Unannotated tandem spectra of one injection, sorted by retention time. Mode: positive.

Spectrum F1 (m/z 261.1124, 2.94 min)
{"masses": [100.043,107.052,134.089,143.113,151.100,159.980,174.125,179.107,187.006,189.089,207.079,209.156,215.086,217.069,227.147,227.165,243.083,243.119],
 "heights": [27,26,19,24,24,24,23,41,20,48,31,37,20,21,20,27,23,100]}

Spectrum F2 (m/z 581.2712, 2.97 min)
{"masses": [261.039,267.154,268.160,287.049,317.075,321.169,337.107,338.109,579.191],
 "heights": [4,100,12,3,6,5,13,3,4]}

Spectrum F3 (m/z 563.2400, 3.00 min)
{"masses": [107.084,183.125,227.124,237.091,247.094,249.112,251.128,263.078,267.155,285.130,319.105,337.106,337.156,349.134,351.149,365.096,365.131,366.126],
 "heights": [24,25,27,25,31,32,48,47,41,26,100,62,21,23,25,24,31,21]}

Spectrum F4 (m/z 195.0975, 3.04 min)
{"masses": [109.096,150.094,151.068,177.089,179.056,179.104,195.095],
 "heights": [13,20,11,13,15,11,100]}

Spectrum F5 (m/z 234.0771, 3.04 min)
{"masses": [91.060,105.037,161.094,169.136,173.065,179.106,184.992,190.063,191.131,197.077,197.118,205.080,210.067,215.066,215.124,216.017,216.135,234.077],
 "heights": [15,37,20,18,21,65,19,26,16,16,38,18,18,17,70,21,22,100]}

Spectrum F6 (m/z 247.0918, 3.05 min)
{"masses": [122.069,149.100,149.126,159.041,163.076,170.077,170.983,177.097,189.139,190.118,207.096,214.989,220.081,223.094,247.092],
 "heights": [3,9,8,6,8,3,7,13,3,10,5,6,5,9,100]}

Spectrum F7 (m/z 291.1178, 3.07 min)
{"masses": [97.102,119.079,124.122,167.066,205.104,215.113,243.029,245.041,247.163,248.804,251.095,254.098,257.142,269.066,281.083,286.073,289.085,291.120],
 "heights": [5,7,7,8,7,5,4,6,6,5,4,5,5,5,3,6,7,100]}

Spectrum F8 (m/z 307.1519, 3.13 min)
{"masses": [209.149,230.995,233.085,233.122,252.159,262.139,263.080,267.055,271.100,272.203,289.109,291.151,303.081,305.081,305.117,305.143,305.248,307.149],
 "heights": [3,2,3,2,2,2,2,2,2,2,2,2,2,2,3,3,2,100]}

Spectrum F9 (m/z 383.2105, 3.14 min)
{"masses": [107.047,121.071,126.095,181.086,209.116,213.099,223.095,230.129,245.065,265.106,267.090,267.123,267.144,303.117,373.118,381.119,381.187,381.225],
 "heights": [32,30,24,22,22,24,23,22,30,22,28,29,24,33,23,37,74,100]}

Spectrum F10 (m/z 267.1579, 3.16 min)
{"masses": [123.080,124.085,139.060,161.071,167.101,175.106,189.153,191.106,209.122,215.090,221.124,221.188,249.127,249.151,251.120,251.169,263.084,267.155],
 "heights": [16,9,8,9,8,9,9,15,50,8,9,8,33,57,9,10,13,100]}

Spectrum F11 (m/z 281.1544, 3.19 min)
{"masses": [107.048,123.043,127.097,167.104,167.145,179.075,183.101,187.107,205.195,225.108,233.069,245.159,247.157,263.163,264.128,265.224,279.119,279.160],
 "heights": [53,47,52,61,57,49,57,65,51,61,64,100,57,56,54,75,53,54]}

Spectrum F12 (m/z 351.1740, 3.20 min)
{"masses": [109.065,155.112,183.092,189.123,193.085,200.090,207.109,215.150,233.064,241.019,251.126,292.009,296.969,313.219,333.120,349.136,349.171,351.179],
 "heights": [7,5,4,6,4,5,4,5,4,4,5,5,4,6,6,16,13,100]}

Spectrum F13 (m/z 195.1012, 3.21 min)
{"masses": [93.069,131.084,135.098,137.095,149.073,149.091,159.083,166.070,166.091,167.106,187.023],
 "heights": [61,55,56,57,100,45,74,35,43,39,68]}

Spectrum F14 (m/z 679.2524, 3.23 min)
{"masses": [325.191,337.037,337.104,338.074,338.106,351.182,365.132,365.190,366.136,366.194,367.141],
 "heights": [4,7,67,5,9,6,100,6,23,5,9]}

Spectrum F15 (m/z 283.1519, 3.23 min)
{"masses": [97.067,105.034,107.089,126.054,139.075,157.111,167.142,177.167,213.182,215.022,246.145,265.180,265.249,267.202,274.725,279.057,281.179,283.150],
 "heights": [9,23,16,10,12,12,11,10,9,27,9,12,18,9,10,10,14,100]}

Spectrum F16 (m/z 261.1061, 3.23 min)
{"masses": [95.074,105.024,183.136,187.115,187.141,197.098,209.150,225.107,225.142,230.075,242.139,243.126,243.159,244.129,244.173,261.106],
 "heights": [20,11,17,8,15,10,12,12,12,10,8,39,8,11,11,100]}

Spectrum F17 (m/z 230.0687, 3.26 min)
{"masses": [105.035,106.017,106.040,149.003,149.065,150.062,160.995,163.031,178.998,181.039,197.011,207.056,212.098,213.086,215.014,216.017,225.067,230.070],
 "heights": [90,10,15,7,21,19,8,10,19,6,29,10,11,11,43,7,11,100]}

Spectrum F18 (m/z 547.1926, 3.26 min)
{"masses": [181.050,233.077,337.103,338.108,339.118],
 "heights": [4,14,100,18,3]}

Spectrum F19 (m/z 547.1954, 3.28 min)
{"masses": [233.075,234.084,337.103,338.107],
 "heights": [13,5,100,28]}

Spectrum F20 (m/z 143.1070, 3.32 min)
{"masses": [97.100,101.099,107.086,125.065,125.095,126.095,143.109],
 "heights": [43,5,15,7,71,9,100]}

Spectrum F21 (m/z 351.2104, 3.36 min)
{"masses": [84.084,95.092,107.039,153.085,170.111,179.078,196.065,207.094,219.141,228.118,235.092,237.109,277.112,281.181,333.204,335.161,349.185,351.212],
 "heights": [3,5,4,4,3,4,3,3,3,3,14,7,4,3,5,3,13,100]}

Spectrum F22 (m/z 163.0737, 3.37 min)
{"masses": [105.030,105.113,119.082,149.090,155.137,163.073],
 "heights": [7,3,7,13,7,100]}

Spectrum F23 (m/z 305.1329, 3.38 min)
{"masses": [81.025,137.062,147.086,159.082,172.975,191.059,195.134,206.115,221.123,233.087,267.159,269.201,275.070,278.004,289.216,303.091,303.122,305.133],
 "heights": [10,5,4,5,4,4,4,5,5,6,4,6,4,4,6,5,5,100]}

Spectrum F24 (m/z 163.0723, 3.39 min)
{"masses": [105.033,121.062,148.086,163.075],
 "heights": [75,16,17,100]}

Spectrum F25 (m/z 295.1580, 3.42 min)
{"masses": [107.036,149.045,158.971,161.098,167.142,178.957,183.142,189.166,211.068,211.138,213.083,215.030,236.126,241.073,251.123,277.165,279.125,279.154],
 "heights": [43,52,38,49,70,45,52,57,99,41,51,57,45,45,42,99,100,46]}

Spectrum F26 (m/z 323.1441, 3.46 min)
{"masses": [111.109,114.051,123.041,153.132,155.100,164.044,168.116,187.035,209.122,237.113,277.119,287.166,289.163,289.186,305.155,307.192,321.163,323.146],
 "heights": [2,2,2,2,2,2,2,2,3,2,2,2,2,2,2,3,14,100]}

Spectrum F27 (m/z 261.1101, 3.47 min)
{"masses": [105.011,109.058,160.076,180.139,183.124,188.041,189.074,189.115,201.100,221.037],
 "heights": [79,81,100,79,82,39,46,55,58,52]}

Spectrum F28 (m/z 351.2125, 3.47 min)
{"masses": [151.033,163.068,163.104,165.119,167.031,167.106,217.156,233.120,237.034,265.294,269.143,295.217,315.159,333.175,334.202,349.176,349.205,351.212],
 "heights": [6,6,6,6,6,8,6,6,6,7,6,7,6,8,6,20,25,100]}

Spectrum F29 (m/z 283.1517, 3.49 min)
{"masses": [107.052,115.079,127.117,157.121,165.095,189.094,190.125,205.123,223.251,227.218,247.089,256.126,259.090,260.295,263.155,265.124,265.145,277.094],
 "heights": [40,42,37,52,43,41,28,35,40,40,47,28,61,37,30,28,63,100]}

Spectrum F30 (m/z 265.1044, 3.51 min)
{"masses": [99.047,115.123,161.126,189.113,230.168,247.132,249.079,249.181,262.113,263.073,263.236],
 "heights": [95,72,69,62,81,59,74,88,76,52,100]}

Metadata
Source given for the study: environmental samples
Acquired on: maXis
This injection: material: soil swab near human cadaver; setting: semi-arid steppe facility; method: reverse phase C18, positive ESI, maXis II; treatment: cadaver decomposition
Data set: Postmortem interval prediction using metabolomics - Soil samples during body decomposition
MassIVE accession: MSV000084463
